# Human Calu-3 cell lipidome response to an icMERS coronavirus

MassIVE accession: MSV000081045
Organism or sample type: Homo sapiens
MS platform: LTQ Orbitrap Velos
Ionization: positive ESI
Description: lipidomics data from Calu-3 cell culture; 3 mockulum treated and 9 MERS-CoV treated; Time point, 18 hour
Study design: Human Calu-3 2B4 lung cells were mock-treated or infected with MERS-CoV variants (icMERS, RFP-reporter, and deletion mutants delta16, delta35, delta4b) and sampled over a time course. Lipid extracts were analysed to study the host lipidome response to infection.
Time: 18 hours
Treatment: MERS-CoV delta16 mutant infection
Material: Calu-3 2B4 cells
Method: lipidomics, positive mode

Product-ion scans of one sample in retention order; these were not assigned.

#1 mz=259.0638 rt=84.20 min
242.111: 41
241.149: 100
240.295: 33
223.213: 5
218.048: 5
217.049: 89
216.043: 7
215.269: 5
214.139: 2
213.052: 7
211.195: 7
208.767: 4
202.179: 5
201.115: 13
199.071: 27
198.246: 10
189.220: 11
184.176: 3
182.100: 3
181.068: 3
180.184: 2
177.070: 20
174.089: 6
161.193: 3
157.004: 49
152.121: 9
149.180: 4
147.028: 3
142.996: 4
134.019: 6
132.977: 4
129.057: 2
128.024: 2
118.057: 5

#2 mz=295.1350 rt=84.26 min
278.232: 17
277.180: 100
274.697: 2
267.215: 7
263.243: 4
259.249: 6
253.117: 7
252.185: 4
250.824: 4
249.188: 13
239.232: 4
237.108: 31
236.155: 2
235.246: 20
232.991: 5
225.162: 3
221.138: 6
210.141: 3
207.174: 7
196.185: 2
193.188: 4
181.113: 5
179.067: 7
177.079: 5
165.000: 3
155.077: 4
149.144: 4
137.078: 5
123.090: 6
109.009: 2
99.074: 3
97.119: 2
95.109: 3
81.092: 2

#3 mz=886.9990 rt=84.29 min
887.001: 100
184.073: 11

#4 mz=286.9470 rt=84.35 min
270.202: 3
269.294: 35
259.218: 4
251.212: 3
245.154: 5
244.177: 8
243.198: 4
228.828: 24
227.143: 12
226.197: 6
225.130: 5
224.007: 2
213.244: 4
210.187: 2
205.011: 17
201.133: 2
191.182: 2
185.168: 3
183.148: 2
177.134: 5
167.125: 2
137.041: 4
104.990: 100

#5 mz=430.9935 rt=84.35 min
401.683: 2
380.199: 3
361.027: 10
359.026: 4
356.659: 3
343.016: 14
342.018: 8
341.018: 3
335.355: 3
320.921: 7
318.921: 3
312.922: 2
312.297: 10
311.294: 59
304.197: 3
254.737: 3
238.124: 3
213.952: 3
211.222: 2
210.950: 16
208.953: 46
186.993: 4
153.091: 3
149.045: 3
112.054: 3
104.992: 64
98.984: 100

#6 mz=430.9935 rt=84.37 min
414.388: 12
413.423: 59
412.420: 14
403.298: 4
395.354: 11
389.297: 7
388.361: 7
387.284: 7
385.321: 6
373.115: 22
372.184: 11
371.218: 36
370.277: 6
369.339: 7
359.142: 5
357.277: 6
348.967: 45
346.161: 12
345.280: 9
343.049: 29
342.151: 10
341.037: 12
320.856: 91
318.914: 43
311.367: 100
299.128: 5
291.197: 6
289.096: 7
275.271: 4
269.116: 5
245.126: 5
237.032: 24
218.086: 4
211.082: 5
208.967: 12
104.959: 9

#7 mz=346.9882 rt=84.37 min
286.979: 28
285.180: 20
275.031: 19
216.833: 18
184.986: 23
135.902: 14
135.896: 16
104.992: 100

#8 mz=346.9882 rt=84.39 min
330.251: 9
329.314: 100
328.341: 21
319.267: 13
311.349: 13
305.789: 4
304.959: 11
303.269: 10
301.281: 6
291.255: 10
290.177: 4
289.120: 17
288.227: 5
287.139: 31
271.986: 6
271.142: 4
264.970: 21
263.213: 4
262.140: 4
259.139: 5
256.316: 5
245.147: 4
232.993: 4
223.153: 4
217.188: 4
209.172: 6
208.012: 4
207.159: 7
203.136: 8
193.056: 8
187.008: 4
179.152: 7
169.084: 4
163.044: 8
135.069: 8
124.862: 4

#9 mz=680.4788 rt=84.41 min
663.607: 53
662.501: 100
645.605: 7
644.923: 7
639.534: 6
624.524: 46
623.432: 14
622.608: 19
621.605: 18
620.549: 35
619.723: 5
617.308: 7
605.068: 6
600.688: 5
599.122: 11
597.975: 9
596.205: 18
595.397: 35
593.405: 5
579.414: 5
575.508: 7
556.943: 5
549.451: 6
516.152: 7
510.083: 5
509.109: 5
497.369: 8
495.331: 8
490.562: 6
464.448: 5
448.396: 6
444.288: 5
424.236: 5
423.249: 5
305.307: 6
294.812: 7

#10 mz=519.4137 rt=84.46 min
503.570: 4
502.480: 19
501.452: 100
483.479: 18
477.322: 6
475.556: 11
474.699: 9
473.542: 5
462.306: 5
461.285: 29
460.343: 8
459.357: 39
458.738: 6
457.534: 7
445.391: 12
443.373: 5
437.169: 20
435.138: 9
434.159: 11
417.392: 4
415.205: 5
413.382: 7
403.333: 5
393.258: 5
371.426: 5
368.879: 5
365.222: 7
361.273: 5
345.276: 5
333.716: 4
313.229: 6
311.192: 5
283.314: 5
255.134: 4
253.196: 4
233.166: 6

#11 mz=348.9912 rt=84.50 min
332.297: 10
331.219: 100
330.314: 16
313.326: 9
308.369: 5
307.192: 5
306.148: 7
305.007: 7
303.300: 5
293.214: 5
291.144: 17
290.247: 3
289.224: 20
287.198: 6
286.241: 3
278.201: 4
277.165: 6
273.092: 6
266.984: 17
265.251: 3
264.004: 3
261.145: 7
251.107: 3
249.050: 5
247.246: 4
235.106: 5
233.125: 8
223.192: 3
220.106: 4
203.104: 3
195.117: 9
191.171: 3
181.119: 3
177.086: 3
166.934: 3
123.133: 3

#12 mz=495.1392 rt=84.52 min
439.203: 41
383.140: 9
259.065: 100

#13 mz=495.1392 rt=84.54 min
477.378: 16
476.469: 9
459.391: 2
439.279: 93
437.301: 4
436.110: 3
435.013: 13
421.296: 2
413.216: 7
410.112: 2
383.238: 5
259.004: 100

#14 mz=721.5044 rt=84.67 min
646.628: 4
641.369: 5
637.804: 5
589.464: 5
564.160: 4
456.854: 4
427.709: 5
416.824: 4
400.996: 13
351.073: 4
285.113: 4
245.765: 4
202.221: 4
186.235: 4
185.076: 7
184.073: 100
144.141: 4
134.041: 4
132.934: 5
101.040: 4

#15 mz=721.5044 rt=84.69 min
712.448: 12
704.781: 39
703.699: 100
702.844: 37
686.799: 10
685.397: 22
678.599: 8
677.077: 18
675.496: 12
664.422: 9
663.416: 37
662.456: 32
661.507: 58
660.770: 14
647.483: 9
640.170: 11
639.290: 26
637.198: 15
636.134: 23
633.677: 11
632.760: 12
623.484: 12
605.183: 11
597.657: 21
591.499: 8
579.542: 9
578.117: 12
576.652: 10
575.766: 9
537.448: 10
535.404: 15
515.819: 9
465.447: 11
427.193: 8
353.283: 10
184.078: 33

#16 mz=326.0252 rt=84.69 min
267.993: 6
267.012: 13
266.987: 83
266.005: 12
251.046: 5
249.974: 13
233.036: 15
229.101: 4
228.091: 3
224.979: 100
223.994: 35
216.989: 3
215.025: 4
171.081: 2
163.034: 3
153.070: 10
152.063: 3
141.996: 2
98.984: 16

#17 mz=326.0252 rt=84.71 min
310.284: 11
309.232: 33
308.214: 13
291.249: 5
285.235: 16
283.339: 3
281.158: 4
280.165: 2
271.196: 3
269.199: 4
268.171: 5
267.024: 100
266.235: 8
265.263: 3
264.272: 3
255.289: 4
253.235: 9
251.048: 49
245.043: 18
239.137: 4
235.185: 2
227.192: 3
226.117: 2
197.038: 9
195.130: 4
183.070: 4
181.162: 2
177.059: 6
174.970: 4
163.116: 3
136.944: 7
133.066: 7
123.089: 4

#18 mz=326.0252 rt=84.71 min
266.989: 100
266.006: 44
265.004: 3
224.979: 19
223.978: 5
222.994: 3

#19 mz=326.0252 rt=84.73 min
309.173: 9
308.209: 49
307.210: 34
293.172: 2
291.261: 4
289.327: 5
284.230: 6
283.196: 3
282.151: 8
268.046: 8
266.943: 20
265.964: 100
265.134: 8
264.268: 3
263.208: 4
252.130: 2
251.183: 4
244.797: 2
244.160: 4
241.010: 4
238.159: 2
237.140: 5
224.239: 3
223.140: 2
211.065: 3
205.174: 3
194.095: 4
183.140: 3
181.145: 3
86.108: 2

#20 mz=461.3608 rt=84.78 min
461.355: 54
401.252: 9
260.265: 6
255.120: 12
222.977: 17
207.962: 7
207.949: 6
181.082: 11
179.025: 9
161.121: 7
149.023: 100
135.116: 7
128.141: 7
109.101: 7

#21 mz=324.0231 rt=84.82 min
264.987: 100
264.003: 42
239.000: 6
222.976: 18

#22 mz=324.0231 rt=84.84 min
307.330: 27
306.241: 100
305.244: 80
295.317: 8
289.238: 7
287.301: 7
282.313: 14
281.230: 7
280.198: 5
279.269: 5
278.310: 4
277.274: 8
268.155: 7
267.265: 8
266.308: 26
265.087: 54
264.107: 68
263.228: 23
262.254: 4
261.283: 9
260.205: 4
250.243: 7
249.259: 9
242.082: 10
239.047: 24
236.164: 10
235.192: 11
218.142: 4
210.120: 4
209.232: 11
208.108: 4
183.095: 5
180.111: 6
179.082: 13
136.099: 5
123.117: 9

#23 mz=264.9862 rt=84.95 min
264.987: 60
247.972: 2
247.242: 5
241.988: 2
224.978: 2
223.978: 23
222.976: 100
221.992: 8

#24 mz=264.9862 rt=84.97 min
248.185: 4
247.192: 100
246.227: 11
237.124: 3
229.177: 3
223.053: 4
222.217: 2
219.118: 4
209.116: 3
207.013: 6
205.103: 10
204.053: 4
195.122: 3
191.013: 6
180.997: 5
180.213: 2
177.073: 7
167.175: 3
165.197: 4
163.186: 8
155.122: 3
151.158: 7
148.948: 11
139.157: 2
137.063: 4
135.040: 7
127.103: 2
125.155: 3
123.012: 5
121.088: 3
111.080: 5
109.096: 6
97.097: 4
95.110: 5
83.113: 3
81.080: 7

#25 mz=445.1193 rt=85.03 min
436.863: 15
429.111: 100
428.150: 8
427.371: 22
426.454: 5
409.322: 3
401.122: 5
389.331: 3
387.153: 10
385.228: 12
373.310: 2
371.208: 6
363.152: 3
360.158: 3
359.117: 2
341.103: 5
313.313: 3
311.285: 3
307.307: 2
289.211: 2
286.970: 2
259.093: 3
253.278: 3
195.080: 6
181.018: 2
179.099: 2
139.147: 3

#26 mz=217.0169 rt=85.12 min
200.192: 8
199.163: 57
189.154: 5
176.039: 6
175.076: 6
173.119: 41
157.983: 9
157.033: 100
155.102: 40
147.164: 4
143.032: 3
134.958: 3
125.099: 3
115.055: 3
114.098: 7
111.094: 8
109.119: 4
59.080: 5

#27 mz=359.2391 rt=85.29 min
342.263: 17
341.366: 100
331.264: 5
329.894: 7
323.321: 14
318.028: 9
317.208: 22
316.327: 7
315.311: 8
314.186: 4
313.295: 6
303.163: 7
301.138: 7
300.227: 10
299.189: 24
297.313: 4
285.271: 4
276.855: 6
275.039: 12
273.995: 21
271.173: 13
260.284: 5
247.224: 6
227.204: 9
219.207: 10
213.142: 4
211.206: 6
205.022: 4
203.037: 4
179.130: 7
177.154: 5
175.096: 5
163.103: 4
137.103: 6
122.938: 4
109.044: 4

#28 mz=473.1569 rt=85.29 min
417.218: 100
399.192: 5
387.276: 3
361.156: 32
355.160: 3
303.278: 3
237.083: 53
227.042: 5
195.036: 85
176.888: 3
116.968: 7
105.943: 4
104.992: 9
103.075: 11
102.005: 3

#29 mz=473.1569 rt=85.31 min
465.012: 3
456.356: 9
455.442: 31
450.426: 2
437.240: 5
431.336: 6
430.427: 2
429.326: 7
417.257: 85
415.238: 13
414.187: 2
413.352: 22
411.254: 3
399.485: 3
391.098: 7
388.223: 4
385.454: 5
361.428: 2
351.251: 3
341.314: 2
331.299: 2
330.233: 3
315.163: 3
313.151: 2
290.995: 3
286.988: 3
285.276: 2
267.136: 3
255.201: 3
237.055: 100
195.083: 9
169.043: 2
123.075: 3

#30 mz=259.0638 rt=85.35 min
242.209: 19
241.143: 72
240.256: 7
231.175: 11
226.971: 2
223.123: 5
222.174: 5
216.972: 100
216.133: 10
215.109: 6
214.114: 5
213.131: 16
203.015: 12
201.028: 6
200.031: 7
199.104: 25
198.127: 10
197.132: 6
189.992: 3
188.191: 2
185.113: 7
184.060: 2
180.984: 2
177.009: 12
173.963: 10
173.102: 4
171.082: 7
169.104: 5
164.960: 5
156.886: 37
151.153: 6
147.096: 7
136.992: 5
135.158: 4
114.902: 7
103.008: 3

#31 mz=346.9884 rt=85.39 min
329.177: 18
319.297: 18
286.980: 35
241.109: 14
219.973: 16
209.077: 13
178.979: 14
168.192: 13
135.117: 19
104.992: 100
95.085: 14

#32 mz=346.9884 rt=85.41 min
330.213: 19
329.277: 100
328.346: 15
319.320: 17
311.239: 10
305.077: 20
304.172: 9
303.295: 19
293.300: 6
290.307: 6
289.196: 14
287.103: 49
284.224: 6
273.295: 5
266.192: 5
265.082: 17
263.246: 6
262.196: 10
261.093: 4
259.312: 21
257.264: 5
249.174: 4
247.242: 4
246.175: 4
241.176: 8
235.211: 5
219.103: 9
203.153: 7
201.038: 5
189.105: 5
187.096: 19
181.125: 7
165.089: 4
123.003: 4
110.996: 4
105.096: 6

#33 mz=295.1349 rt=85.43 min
278.271: 14
277.241: 100
276.252: 10
267.226: 7
259.216: 11
254.010: 4
253.152: 11
252.143: 3
251.223: 5
249.158: 10
239.067: 4
238.053: 5
237.101: 36
235.972: 4
235.085: 22
234.167: 4
233.260: 5
223.150: 3
221.149: 5
211.160: 3
207.103: 10
193.157: 8
183.144: 3
181.144: 4
179.022: 12
165.117: 3
160.937: 2
158.998: 4
157.118: 3
153.153: 3
149.153: 7
137.134: 8
123.022: 10
113.126: 3
109.059: 3
99.062: 4

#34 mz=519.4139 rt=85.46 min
510.911: 9
503.355: 5
502.522: 31
501.461: 100
483.479: 14
477.395: 6
476.362: 5
475.563: 10
474.918: 5
462.260: 7
461.358: 31
460.263: 6
459.420: 50
457.435: 9
447.069: 6
445.307: 21
443.350: 6
437.127: 19
435.197: 9
434.170: 14
433.467: 6
431.502: 9
419.473: 6
401.376: 7
395.348: 4
389.250: 7
387.348: 6
345.415: 6
337.143: 5
311.327: 4
305.289: 10
281.287: 5
255.240: 7
253.279: 7
249.199: 5
239.118: 5

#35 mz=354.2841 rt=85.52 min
337.281: 29
336.273: 29
319.321: 5
318.255: 4
296.219: 5
295.208: 3
294.127: 6
272.060: 3
267.014: 6
266.246: 3
175.043: 62
102.993: 100

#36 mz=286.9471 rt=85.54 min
270.140: 10
269.238: 38
245.077: 15
244.014: 4
243.294: 3
241.180: 2
230.096: 5
228.962: 19
228.098: 5
227.093: 16
226.148: 6
225.206: 2
224.143: 2
223.078: 2
215.130: 3
212.973: 9
204.963: 22
202.164: 6
187.086: 2
183.209: 3
177.181: 9
171.030: 5
169.055: 3
165.208: 2
155.022: 3
138.972: 5
123.040: 3
104.897: 100

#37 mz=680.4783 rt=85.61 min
664.404: 4
663.581: 42
662.568: 100
661.901: 9
657.575: 4
645.394: 15
637.581: 8
636.653: 9
635.417: 4
624.399: 30
623.332: 12
622.469: 30
621.338: 18
620.520: 20
603.521: 7
599.259: 8
598.473: 8
597.776: 11
596.096: 12
595.309: 24
593.741: 5
592.481: 5
585.323: 8
575.179: 4
568.345: 7
567.499: 7
556.502: 6
552.574: 6
535.443: 7
534.527: 5
521.455: 6
519.203: 5
516.851: 6
510.854: 4
481.355: 7
309.209: 5

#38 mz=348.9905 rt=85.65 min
340.051: 5
332.153: 11
331.269: 100
330.367: 14
321.388: 6
314.265: 3
313.331: 9
307.250: 9
306.192: 6
305.190: 8
292.297: 6
291.160: 22
290.089: 4
289.260: 10
275.252: 3
273.034: 4
267.143: 15
263.262: 3
261.244: 7
253.112: 4
243.142: 3
233.240: 3
221.157: 4
219.194: 3
211.090: 5
203.100: 4
195.237: 3
193.117: 5
191.138: 5
187.016: 8
179.077: 3
149.170: 3
137.154: 5
109.120: 4
97.107: 3
80.990: 4

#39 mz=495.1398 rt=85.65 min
439.203: 39
383.140: 11
259.065: 100

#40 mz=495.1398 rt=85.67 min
478.502: 3
477.422: 19
476.542: 12
459.464: 3
439.198: 90
437.260: 6
436.439: 2
435.275: 12
423.366: 2
413.270: 10
412.500: 2
410.225: 2
383.220: 5
259.023: 100
